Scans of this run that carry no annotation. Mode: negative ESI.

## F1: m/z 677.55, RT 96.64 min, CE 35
peak_list = [(475.52,81),(575.06,33),(581.25,40),(630.97,69),(633.26,34),(658.91,79),(659.62,100),(660.49,69),(668.25,41),(677.65,87)]

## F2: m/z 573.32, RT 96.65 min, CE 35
peak_list = [(443.17,13),(519.50,100),(529.07,52),(554.82,9),(555.76,5),(556.67,3)]

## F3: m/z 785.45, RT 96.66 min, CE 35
peak_list = [(440.12,4),(454.25,100),(455.34,54),(457.31,3),(732.35,4),(739.22,4),(741.43,4),(748.45,8),(749.51,14),(767.26,15)]

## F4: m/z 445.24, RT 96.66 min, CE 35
peak_list = [(271.29,32),(349.16,13),(381.00,100),(388.30,13),(389.40,28),(400.53,10),(401.45,10),(409.35,18),(427.45,19),(429.29,9)]

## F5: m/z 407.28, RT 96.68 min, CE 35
peak_list = [(343.42,7),(389.36,100)]

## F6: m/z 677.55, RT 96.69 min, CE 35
peak_list = [(275.02,48),(334.96,51),(441.47,40),(605.41,67),(606.21,47),(613.31,75),(630.94,46),(633.34,59),(658.48,100),(659.34,84)]

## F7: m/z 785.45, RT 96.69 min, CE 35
peak_list = [(439.41,3),(454.20,100),(455.31,59),(749.05,8),(749.78,13),(767.19,3),(768.33,10),(776.50,2)]

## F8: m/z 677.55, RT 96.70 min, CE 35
peak_list = [(616.47,14),(624.57,21),(632.18,36),(632.94,16),(642.73,47),(660.22,100),(661.19,50),(662.98,13),(669.42,11),(673.37,11)]

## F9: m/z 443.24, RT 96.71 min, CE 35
peak_list = [(271.32,36),(277.20,12),(357.30,13),(371.56,12),(381.09,100),(388.31,35),(389.45,23),(401.41,10),(409.10,17),(427.29,34)]

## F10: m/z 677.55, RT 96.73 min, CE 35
peak_list = [(407.78,11),(423.08,15),(543.23,8),(619.30,12),(623.48,13),(631.23,73),(632.51,27),(641.25,26),(659.26,100),(660.38,22)]

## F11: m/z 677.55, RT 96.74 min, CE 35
peak_list = [(235.94,18),(326.40,11),(408.84,25),(507.35,18),(579.70,13),(614.15,20),(636.42,29),(659.84,90),(660.86,100),(669.95,20)]

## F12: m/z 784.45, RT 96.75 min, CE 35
peak_list = [(439.31,3),(440.28,4),(454.21,100),(455.31,49),(518.79,4),(739.50,6),(748.86,11),(749.68,15),(767.25,10),(768.34,6)]

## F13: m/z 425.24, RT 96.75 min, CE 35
peak_list = [(335.47,5),(353.52,25),(363.25,14),(371.31,5),(379.30,17),(381.34,16),(388.94,4),(405.12,5),(407.25,100),(408.26,10)]

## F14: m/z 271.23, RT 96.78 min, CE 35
peak_list = [(211.11,16),(225.13,100),(226.46,26),(227.56,9),(229.02,9),(241.02,15),(252.36,7),(253.20,54),(254.95,7),(271.08,7)]

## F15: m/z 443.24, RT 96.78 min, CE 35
peak_list = [(277.42,12),(353.40,49),(355.19,11),(382.42,11),(387.48,100),(388.69,35),(389.47,37),(399.35,32),(407.41,40),(424.86,39)]

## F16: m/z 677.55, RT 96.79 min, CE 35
peak_list = [(314.15,21),(490.35,19),(610.05,18),(632.16,100),(639.98,18),(659.73,46),(660.55,65),(661.32,33),(663.42,18),(669.52,22)]

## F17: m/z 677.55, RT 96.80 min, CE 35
peak_list = [(271.34,66),(429.07,39),(593.27,29),(607.37,40),(612.44,26),(635.97,29),(643.16,24),(651.22,32),(661.28,100),(662.18,35)]

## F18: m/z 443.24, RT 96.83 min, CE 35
peak_list = [(293.10,13),(353.40,23),(355.34,21),(371.22,9),(387.46,100),(389.23,42),(399.36,9),(407.51,19),(415.49,16),(425.43,11)]

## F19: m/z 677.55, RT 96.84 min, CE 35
peak_list = [(271.23,100),(411.10,35),(426.75,48),(593.31,47),(611.08,31),(625.00,33),(635.82,31),(647.47,45),(648.87,65),(661.31,55)]

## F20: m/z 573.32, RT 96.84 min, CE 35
peak_list = [(443.11,12),(519.55,100),(527.29,4),(529.14,76),(555.26,19)]

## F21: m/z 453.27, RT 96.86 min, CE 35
peak_list = [(407.34,100),(435.11,6)]

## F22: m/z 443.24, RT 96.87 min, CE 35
peak_list = [(277.48,9),(335.41,18),(353.35,32),(381.33,8),(387.38,100),(388.49,10),(389.44,15),(407.26,21),(424.70,17),(425.58,30)]

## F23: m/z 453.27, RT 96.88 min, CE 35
peak_list = [(200.82,3),(407.41,20),(408.44,100),(435.41,4),(436.09,4)]

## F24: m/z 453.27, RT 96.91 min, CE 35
peak_list = [(407.36,100),(435.27,3)]

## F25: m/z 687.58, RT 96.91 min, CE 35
peak_list = [(641.64,100),(668.95,4),(669.58,2),(671.02,3)]

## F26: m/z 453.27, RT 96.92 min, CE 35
peak_list = [(407.60,18),(408.37,100),(435.81,5)]

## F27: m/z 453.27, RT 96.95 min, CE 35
peak_list = [(407.37,100),(434.66,2),(435.29,4)]

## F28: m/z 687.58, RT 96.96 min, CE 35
peak_list = [(339.17,2),(621.28,3),(628.68,3),(631.90,2),(641.71,100),(669.53,4),(670.28,4),(671.29,4),(672.40,5),(687.86,2)]

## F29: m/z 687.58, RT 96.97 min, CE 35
peak_list = [(433.00,2),(451.18,2),(560.32,4),(581.09,6),(608.77,2),(642.64,100),(643.69,5),(669.65,2),(670.73,5),(679.20,5)]

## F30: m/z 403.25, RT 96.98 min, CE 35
peak_list = [(150.97,11),(311.49,7),(316.98,9),(339.28,44),(359.15,13),(362.08,7),(369.41,7),(384.61,59),(385.37,100),(387.36,92)]

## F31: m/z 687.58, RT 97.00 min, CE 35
peak_list = [(275.04,3),(433.03,3),(559.60,3),(641.77,100),(671.18,2),(687.46,3)]

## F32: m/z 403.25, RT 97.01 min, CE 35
peak_list = [(225.30,4),(308.47,4),(339.24,15),(341.42,6),(359.19,10),(365.09,4),(372.75,4),(384.22,8),(385.28,100),(387.45,53)]

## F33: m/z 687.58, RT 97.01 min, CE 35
peak_list = [(434.08,3),(581.09,10),(632.46,3),(641.74,9),(642.73,100),(644.46,6),(645.44,3),(652.44,5),(663.24,3),(673.27,9)]

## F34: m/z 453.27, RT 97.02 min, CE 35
peak_list = [(200.92,3),(407.46,14),(408.43,100),(435.60,8),(436.28,5)]

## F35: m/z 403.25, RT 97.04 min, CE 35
peak_list = [(149.11,6),(289.12,11),(339.23,35),(341.09,16),(357.47,8),(359.21,7),(359.98,8),(384.72,29),(385.38,70),(387.45,100)]

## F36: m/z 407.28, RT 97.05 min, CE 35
peak_list = [(343.32,3),(389.34,100)]

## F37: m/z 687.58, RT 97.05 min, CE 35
peak_list = [(432.72,6),(552.44,4),(581.25,18),(603.91,5),(624.16,6),(641.62,7),(642.68,100),(644.37,8),(669.96,4),(670.98,14)]

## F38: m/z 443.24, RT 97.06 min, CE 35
peak_list = [(271.38,55),(349.13,24),(353.46,10),(381.05,100),(388.48,28),(389.52,17),(390.57,15),(401.34,20),(409.35,9),(427.12,50)]

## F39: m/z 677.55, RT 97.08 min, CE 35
peak_list = [(259.44,30),(271.48,80),(311.37,20),(425.90,23),(439.81,40),(467.34,20),(593.21,20),(613.16,27),(631.14,100),(659.21,67)]

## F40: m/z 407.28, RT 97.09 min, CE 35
peak_list = [(343.45,3),(389.36,100)]

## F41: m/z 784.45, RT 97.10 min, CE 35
peak_list = [(439.10,3),(454.22,100),(455.27,58),(713.90,3),(740.96,10),(748.80,15),(749.60,25),(767.31,11),(769.89,5),(776.78,4)]

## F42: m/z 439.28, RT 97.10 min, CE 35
peak_list = [(367.33,30),(370.99,18),(385.30,33),(392.94,21),(393.77,29),(395.44,62),(396.89,23),(403.26,96),(420.99,100),(421.85,27)]

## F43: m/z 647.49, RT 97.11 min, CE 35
peak_list = [(368.29,15),(472.21,11),(575.23,10),(592.90,23),(593.52,100),(601.04,38),(603.55,36),(629.32,90),(630.46,17),(647.34,49)]

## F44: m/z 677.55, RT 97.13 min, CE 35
peak_list = [(475.14,44),(517.29,55),(557.41,48),(585.22,50),(593.92,46),(613.12,100),(631.18,91),(659.22,80),(659.87,96),(668.03,61)]

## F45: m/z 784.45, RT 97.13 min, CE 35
peak_list = [(439.38,3),(454.28,100),(455.33,39),(740.68,3),(748.61,6),(749.76,11)]

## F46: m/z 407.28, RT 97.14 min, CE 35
peak_list = [(343.40,2),(389.34,100)]

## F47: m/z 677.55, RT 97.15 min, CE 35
peak_list = [(374.98,12),(507.81,18),(614.28,15),(621.99,11),(632.39,43),(635.32,24),(635.92,12),(660.19,100),(661.44,86),(671.43,20)]

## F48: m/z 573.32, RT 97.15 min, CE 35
peak_list = [(519.43,100),(520.07,2),(527.37,3),(529.11,29),(555.16,12),(555.87,3),(564.76,2)]

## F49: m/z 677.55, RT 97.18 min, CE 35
peak_list = [(251.25,37),(588.10,18),(593.80,76),(612.99,62),(615.52,39),(631.31,69),(633.23,64),(641.64,23),(659.12,100),(659.95,59)]

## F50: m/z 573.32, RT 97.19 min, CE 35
peak_list = [(443.00,3),(477.22,3),(519.47,100),(529.15,14),(555.19,21),(556.11,3),(566.02,2)]

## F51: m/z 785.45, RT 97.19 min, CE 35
peak_list = [(439.38,3),(440.49,7),(454.24,100),(455.27,58),(695.45,3),(741.69,7),(748.87,3),(749.60,36),(767.30,9),(768.26,4)]

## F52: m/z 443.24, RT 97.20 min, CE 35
peak_list = [(271.35,74),(349.10,23),(353.25,10),(381.16,100),(388.33,40),(389.40,26),(390.62,22),(401.16,35),(409.54,30),(427.25,49)]

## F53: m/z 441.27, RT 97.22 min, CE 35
peak_list = [(335.25,10),(353.41,25),(373.25,9),(387.40,100),(389.29,39),(399.38,11),(407.46,45),(415.61,10),(424.38,10),(425.34,48)]

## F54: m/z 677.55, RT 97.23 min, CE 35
peak_list = [(515.55,19),(624.70,43),(627.55,78),(632.12,52),(650.88,38),(658.45,30),(660.42,91),(661.33,69),(663.65,100),(668.61,46)]

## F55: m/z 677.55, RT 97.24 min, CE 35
peak_list = [(271.35,65),(411.06,74),(415.44,36),(421.46,54),(427.23,39),(633.29,55),(635.35,41),(643.41,32),(661.36,100),(664.63,24)]

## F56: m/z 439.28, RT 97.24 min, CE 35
peak_list = [(333.32,24),(365.43,36),(367.25,59),(377.47,58),(393.30,26),(395.26,100),(401.16,25),(403.32,53),(420.92,100),(421.70,89)]

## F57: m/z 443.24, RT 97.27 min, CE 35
peak_list = [(259.09,8),(353.49,37),(383.12,9),(387.42,100),(388.37,10),(389.31,22),(399.27,32),(407.38,17),(424.56,20),(425.48,12)]

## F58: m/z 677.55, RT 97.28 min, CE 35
peak_list = [(541.38,28),(590.88,32),(615.90,71),(631.50,30),(634.67,44),(642.20,45),(656.42,57),(660.09,100),(661.18,33),(664.14,60)]

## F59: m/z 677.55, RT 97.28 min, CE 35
peak_list = [(271.19,100),(410.79,10),(415.64,10),(545.90,14),(621.88,13),(633.62,12),(635.29,16),(643.15,14),(661.35,50),(662.01,15)]

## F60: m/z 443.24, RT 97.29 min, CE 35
peak_list = [(271.33,52),(348.89,16),(353.18,14),(355.05,11),(381.06,100),(388.39,29),(389.34,21),(400.37,11),(409.27,16),(427.08,47)]

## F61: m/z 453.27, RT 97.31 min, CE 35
peak_list = [(407.35,100),(435.09,5)]

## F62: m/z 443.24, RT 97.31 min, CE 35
peak_list = [(287.29,7),(297.34,8),(335.41,14),(353.36,26),(387.44,100),(389.33,16),(399.40,18),(407.32,23),(424.40,17),(425.22,23)]

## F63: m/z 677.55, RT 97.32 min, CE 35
peak_list = [(271.38,100),(327.19,13),(617.82,14),(632.91,64),(633.65,22),(661.04,89),(662.03,13),(662.97,17),(664.52,30),(669.76,15)]

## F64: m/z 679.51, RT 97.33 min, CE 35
peak_list = [(271.43,100),(426.70,10),(565.53,9),(581.22,10),(632.92,22),(633.54,14),(635.29,10),(661.12,63),(662.56,39),(664.50,18)]

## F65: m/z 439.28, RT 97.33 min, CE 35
peak_list = [(331.25,29),(367.36,21),(371.35,22),(377.54,14),(385.30,12),(393.45,17),(395.34,36),(403.30,14),(421.15,100),(422.26,12)]

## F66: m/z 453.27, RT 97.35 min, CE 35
peak_list = [(407.45,100),(435.21,3)]

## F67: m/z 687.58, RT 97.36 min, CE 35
peak_list = [(432.82,6),(641.73,100),(659.57,3),(669.21,3),(671.36,5)]

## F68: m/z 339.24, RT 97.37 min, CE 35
peak_list = [(170.17,4),(183.05,45),(184.04,8),(197.00,5),(271.27,50),(285.13,16),(295.23,7),(311.41,4),(321.32,100),(322.15,5)]

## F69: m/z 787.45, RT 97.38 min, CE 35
peak_list = [(454.55,6),(455.27,8),(456.25,100),(457.26,59),(740.68,4),(741.78,4),(749.65,3),(750.70,4),(751.51,11),(769.12,8)]

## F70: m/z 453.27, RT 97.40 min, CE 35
peak_list = [(407.37,100),(435.08,5)]

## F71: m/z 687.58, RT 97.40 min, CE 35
peak_list = [(641.77,100),(669.20,5)]

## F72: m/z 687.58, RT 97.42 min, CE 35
peak_list = [(348.71,2),(434.18,2),(580.79,7),(642.10,21),(642.86,100),(644.59,3),(661.57,2),(670.39,8),(672.62,6)]

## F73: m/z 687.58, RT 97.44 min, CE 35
peak_list = [(432.83,3),(641.74,100),(669.34,2),(671.26,3)]

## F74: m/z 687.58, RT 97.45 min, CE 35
peak_list = [(397.32,3),(581.11,8),(641.99,17),(642.69,100),(643.39,6),(644.08,3),(668.08,4),(670.38,8),(671.21,5),(673.35,3)]

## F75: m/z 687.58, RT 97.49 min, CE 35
peak_list = [(581.18,7),(620.02,5),(641.89,23),(642.76,100),(644.50,3),(668.36,7),(669.99,3),(670.98,8),(673.54,4),(681.54,3)]

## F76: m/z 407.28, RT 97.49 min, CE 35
peak_list = [(343.39,3),(389.42,100)]

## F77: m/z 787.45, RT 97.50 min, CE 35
peak_list = [(454.35,11),(456.23,100),(457.23,70),(749.38,12),(750.56,5),(751.56,15),(768.92,5),(769.54,9),(770.21,8),(771.51,6)]

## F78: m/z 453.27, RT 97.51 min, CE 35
peak_list = [(200.93,4),(407.41,9),(408.43,100),(436.22,4)]

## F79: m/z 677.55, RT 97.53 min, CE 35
peak_list = [(348.21,41),(436.30,41),(593.07,54),(606.56,31),(631.07,55),(641.40,33),(648.43,36),(659.08,100),(659.86,46),(663.51,45)]

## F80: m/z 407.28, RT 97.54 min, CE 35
peak_list = [(389.37,100)]

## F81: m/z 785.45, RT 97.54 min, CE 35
peak_list = [(401.50,2),(454.22,100),(455.19,35),(738.93,2),(741.69,3),(744.34,2),(748.59,14),(749.55,12),(767.00,6),(768.05,3)]

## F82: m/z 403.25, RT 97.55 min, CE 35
peak_list = [(149.07,7),(229.25,9),(339.37,17),(341.40,11),(359.08,19),(367.16,8),(371.52,10),(384.88,69),(385.53,62),(387.49,100)]

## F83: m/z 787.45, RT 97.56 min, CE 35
peak_list = [(454.26,5),(455.26,9),(456.25,100),(457.27,44),(741.66,3),(748.54,4),(749.65,6),(750.63,4),(751.47,8),(769.02,8)]

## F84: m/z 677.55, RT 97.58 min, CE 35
peak_list = [(381.72,17),(463.71,22),(605.54,21),(612.77,33),(631.23,100),(633.48,19),(641.66,19),(658.60,37),(659.28,41),(661.62,22)]

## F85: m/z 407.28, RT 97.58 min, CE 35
peak_list = [(343.43,2),(389.36,100)]

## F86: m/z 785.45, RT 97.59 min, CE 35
peak_list = [(439.37,3),(454.22,100),(455.30,51),(741.63,4),(748.84,6),(749.56,13),(765.69,3),(767.02,4),(768.34,3)]

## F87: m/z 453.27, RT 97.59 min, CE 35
peak_list = [(408.26,100),(435.88,5),(436.55,3)]

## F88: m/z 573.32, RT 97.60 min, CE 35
peak_list = [(375.89,2),(442.89,4),(457.02,2),(519.53,100),(526.95,2),(529.11,13),(555.10,13),(556.14,4)]

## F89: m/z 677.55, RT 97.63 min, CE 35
peak_list = [(245.18,27),(560.31,42),(605.53,64),(613.06,36),(614.97,26),(630.98,85),(654.98,42),(659.16,100),(659.98,79),(660.69,30)]

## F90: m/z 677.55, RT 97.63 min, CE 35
peak_list = [(258.04,22),(504.16,26),(561.62,21),(592.43,27),(632.47,57),(634.60,100),(635.21,29),(660.22,78),(661.27,45),(663.60,30)]

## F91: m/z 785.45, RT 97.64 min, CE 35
peak_list = [(439.33,6),(454.24,100),(455.23,70),(737.21,4),(740.68,7),(741.40,4),(748.74,10),(749.73,30),(767.15,12),(768.27,3)]

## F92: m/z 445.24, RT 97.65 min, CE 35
peak_list = [(271.29,25),(349.14,15),(353.37,12),(380.98,100),(387.69,13),(388.46,16),(390.43,11),(400.48,11),(401.38,11),(409.31,15)]

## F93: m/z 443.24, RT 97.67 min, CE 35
peak_list = [(353.34,24),(355.28,13),(387.30,100),(388.40,17),(389.29,23),(397.62,11),(399.34,27),(407.34,24),(424.46,19),(425.28,38)]

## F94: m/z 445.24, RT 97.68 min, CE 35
peak_list = [(271.25,32),(335.42,21),(353.48,18),(381.12,100),(388.36,72),(389.40,43),(409.18,16),(426.47,16),(427.24,28),(427.99,14)]

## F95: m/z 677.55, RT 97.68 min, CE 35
peak_list = [(259.42,22),(271.35,45),(411.20,52),(595.26,36),(607.47,22),(633.18,89),(657.19,37),(660.62,25),(661.56,100),(662.53,47)]

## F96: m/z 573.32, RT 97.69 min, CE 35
peak_list = [(519.50,100),(529.06,3),(530.24,2),(555.15,4),(555.97,3)]

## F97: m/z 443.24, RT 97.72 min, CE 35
peak_list = [(297.36,9),(335.28,8),(337.20,12),(353.54,19),(387.39,100),(389.35,25),(397.03,9),(399.30,24),(407.41,16),(425.48,11)]

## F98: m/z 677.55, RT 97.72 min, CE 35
peak_list = [(466.35,28),(595.85,20),(610.37,24),(632.12,49),(635.52,100),(643.71,27),(660.06,65),(660.79,95),(663.03,25),(677.77,48)]

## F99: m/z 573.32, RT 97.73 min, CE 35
peak_list = [(519.53,100),(527.38,3),(529.09,9),(554.91,10)]

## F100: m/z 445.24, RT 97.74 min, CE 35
peak_list = [(271.37,24),(381.14,100),(388.36,27),(389.60,8),(400.60,12),(407.44,9),(409.11,8),(426.91,28),(427.71,18),(439.09,8)]

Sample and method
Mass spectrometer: LTQ-FT (Thermo Fisher Scientific)
This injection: blank or medium control
Project: LC-MS analysis of parsley
Repository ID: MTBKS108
